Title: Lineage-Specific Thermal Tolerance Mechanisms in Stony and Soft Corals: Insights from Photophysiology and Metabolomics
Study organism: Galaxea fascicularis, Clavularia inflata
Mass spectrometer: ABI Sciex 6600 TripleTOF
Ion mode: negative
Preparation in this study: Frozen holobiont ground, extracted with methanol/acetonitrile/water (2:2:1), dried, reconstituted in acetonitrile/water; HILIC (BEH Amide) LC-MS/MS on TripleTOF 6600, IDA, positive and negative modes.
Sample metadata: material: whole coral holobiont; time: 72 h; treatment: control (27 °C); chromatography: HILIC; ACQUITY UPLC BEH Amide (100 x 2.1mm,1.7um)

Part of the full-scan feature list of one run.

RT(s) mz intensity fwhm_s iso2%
60 78.923 4.3e6 6 -
60 217.062 4.0e6 19 -
60 463.379 3.2e6 4 -
60 167.108 2.9e6 10 -
60 850.524 2.0e6 5 -
60 100.004 1.7e6 10 -
60 352.022 1.6e6 6 -
60 848.524 1.2e6 4 -
60 209.050 1.1e6 3 -
60 534.274 9.5e5 7 -
60 157.041 7.5e5 4 -
61 588.412 7.5e6 4 -
61 325.104 4.0e6 6 -
61 181.051 3.0e6 6 -
61 289.181 2.7e6 6 -
61 413.164 2.4e6 16 -
61 267.197 2.3e6 5 -
61 277.181 2.1e6 4 -
61 431.257 2.1e6 6 -
61 496.158 1.7e6 5 -
61 572.417 1.6e6 14 -
61 481.384 1.6e6 17 -
61 507.186 1.3e6 3 -
61 878.556 1.3e6 5 -
61 206.046 1.0e6 5 -
61 649.311 9.1e5 5 -
61 255.233 9.6e6 10 -
61 375.290 7.6e6 4 -
61 281.249 5.4e6 7 -
61 125.024 3.3e6 11 -
61 293.212 2.2e6 9 -
61 359.223 2.1e6 5 -
61 580.362 1.6e6 3 -
61 911.498 1.4e6 5 -
61 387.254 1.1e6 5 -
61 236.068 9.9e5 3 -
62 782.615 7.4e6 9 -
62 200.020 5.0e6 7 -
62 435.252 4.2e6 6 -
62 167.035 2.0e6 11 -
62 285.073 1.5e6 6 -
62 558.402 1.4e6 4 -
62 352.221 1.4e6 4 -
62 434.258 1.2e6 5 -
62 184.062 1.2e6 4 -
62 303.073 1.1e6 3 -
62 395.110 1.1e6 4 -
62 278.078 1.0e6 12 -
62 327.233 9.9e5 7 -
62 523.259 9.3e5 5 -
63 152.996 1.1e7 7 -
63 118.005 8.9e6 79 -
63 129.056 8.4e6 9 -
63 866.518 8.3e6 9 -
63 317.212 8.1e6 9 -
63 194.046 6.3e6 13 -
63 100.999 6.0e6 16 -
63 106.005 5.4e6 77 -
63 231.088 3.2e6 6 -
63 447.325 3.1e6 7 -
63 171.067 2.7e6 5 -
63 199.061 2.7e6 7 -
63 178.037 2.6e6 7 -
63 208.000 2.3e6 54 -
63 107.036 1.8e6 9 -
63 120.020 1.8e6 12 -
63 307.094 1.7e6 5 -
63 251.165 1.5e6 5 -
63 265.181 1.2e6 3 -
63 139.040 1.2e6 4 -
63 377.197 1.0e6 3 -
63 333.207 1.2e7 9 -
63 150.023 9.9e6 9 -
63 135.031 6.7e6 12 -
63 226.072 6.0e6 25 -
63 435.203 5.6e6 9 -
63 275.202 4.7e6 12 -
63 179.030 2.6e6 11 -
63 337.240 2.4e6 8 -
63 445.272 2.3e6 7 -
63 251.052 2.2e6 5 -
63 115.004 1.8e6 7 -
63 379.285 1.8e6 3 -
63 367.115 1.6e6 5 -
63 149.036 1.1e6 8 -
63 181.016 9.6e5 3 -
64 950.671 8.1e6 6 -
64 109.004 6.9e6 34 -
64 408.242 4.9e6 7 -
64 885.483 3.0e6 7 -
64 592.363 2.9e6 7 -
64 273.186 2.9e6 12 -
64 403.227 2.6e6 6 -
64 82.041 2.5e6 16 -
64 768.600 2.4e6 7 -
64 509.276 2.1e6 6 -
64 93.021 2.1e6 8 -
64 157.014 1.9e6 3 -
64 453.352 1.9e6 4 -
64 259.013 1.6e6 5 -
64 284.078 1.6e6 4 -
65 91.030 9.2e6 19 -
65 122.000 6.9e6 84 -
65 87.020 6.0e6 17 -
65 915.560 4.5e6 7 -
65 130.041 4.0e6 56 -
65 917.573 3.7e6 9 -
65 283.264 3.1e6 12 -
65 195.051 2.9e6 10 -
65 591.342 2.2e6 7 -
65 554.298 2.1e6 5 -
65 119.976 1.8e6 7 -
65 109.942 1.7e6 32 -
65 241.072 1.4e6 9 -
65 118.927 1.2e6 5 -
65 349.202 1.3e7 5 -
65 506.206 7.9e6 11 -
65 106.041 6.9e6 11 -
65 295.228 3.6e6 6 -
65 552.283 3.5e6 11 -
65 151.051 3.5e6 7 -
65 112.015 3.3e6 12 -
65 741.507 2.6e6 5 -
65 491.143 2.5e6 8 -
65 318.216 2.4e6 8 -
65 136.943 2.2e6 7 -
65 311.186 2.1e6 7 -
65 104.025 1.8e6 18 -
65 193.001 1.5e6 5 -
66 339.218 6.4e6 5 -
66 150.056 5.8e6 9 -
66 834.549 4.0e6 9 -
66 150.998 3.7e6 74 -
66 578.347 3.7e6 9 -
66 105.046 3.3e6 15 -
66 139.938 3.2e6 11 -
66 581.329 2.6e6 9 -
66 594.239 2.5e6 7 -
66 258.187 1.5e6 7 -
67 811.563 1.1e7 8 -
67 209.118 3.6e6 10 -
67 839.497 2.9e6 10 -
67 403.279 2.7e6 5 -
67 647.369 2.7e6 4 -
67 148.052 2.5e6 11 -
67 208.062 2.5e6 9 -
67 88.004 2.2e6 13 -
67 820.532 2.1e6 9 -
67 322.105 2.0e6 6 -
67 118.965 1.9e6 11 -
67 137.995 1.8e6 21 -
67 347.259 1.2e7 6 -
67 227.165 5.7e6 5 -
67 837.483 3.7e6 10 -
67 73.029 2.0e6 16 -
68 833.544 7.9e6 10 -
68 129.019 6.9e6 12 -
68 524.189 6.4e6 9 -
68 603.342 5.1e6 8 -
68 111.009 4.3e6 14 -
68 291.197 3.7e6 5 -
68 551.319 3.2e6 13 -
68 140.986 2.2e6 13 -
68 625.268 2.2e6 10 -
68 772.522 2.2e6 9 -
68 169.087 2.1e6 7 -
68 134.036 1.6e6 8 -
69 592.327 1.4e7 7 -
69 435.288 7.9e6 13 -
69 101.321 7.3e6 9 -
69 75.009 5.6e6 10 -
69 425.338 4.3e6 22 -
69 633.353 4.0e6 7 -
69 78.959 3.9e6 7 -
69 315.197 3.8e6 14 -
69 261.062 3.7e6 11 -
69 101.318 3.6e6 9 -
69 280.083 3.3e6 16 -
69 797.547 3.1e6 9 -
69 429.279 2.9e6 5 -
69 188.398 2.6e6 15 -
69 177.039 2.1e6 9 -
69 101.571 2.0e6 9 -
69 97.816 1.3e6 6 -
69 813.484 3.9e6 8 -
69 819.529 3.4e6 9 -
69 85.029 2.3e6 22 -
69 102.010 2.2e6 16 -
69 119.025 1.8e6 13 -
69 126.056 1.3e6 18 -
69 126.905 1.2e6 14 -
70 578.311 3.9e6 9 -
70 269.212 3.0e6 5 -
70 805.514 1.8e6 7 -
70 110.940 1.6e6 17 -
71 391.295 4.9e6 7 -
71 99.009 3.6e6 36 -
71 815.497 2.9e6 9 -
71 110.000 2.8e6 104 -
71 117.046 2.5e6 11 -
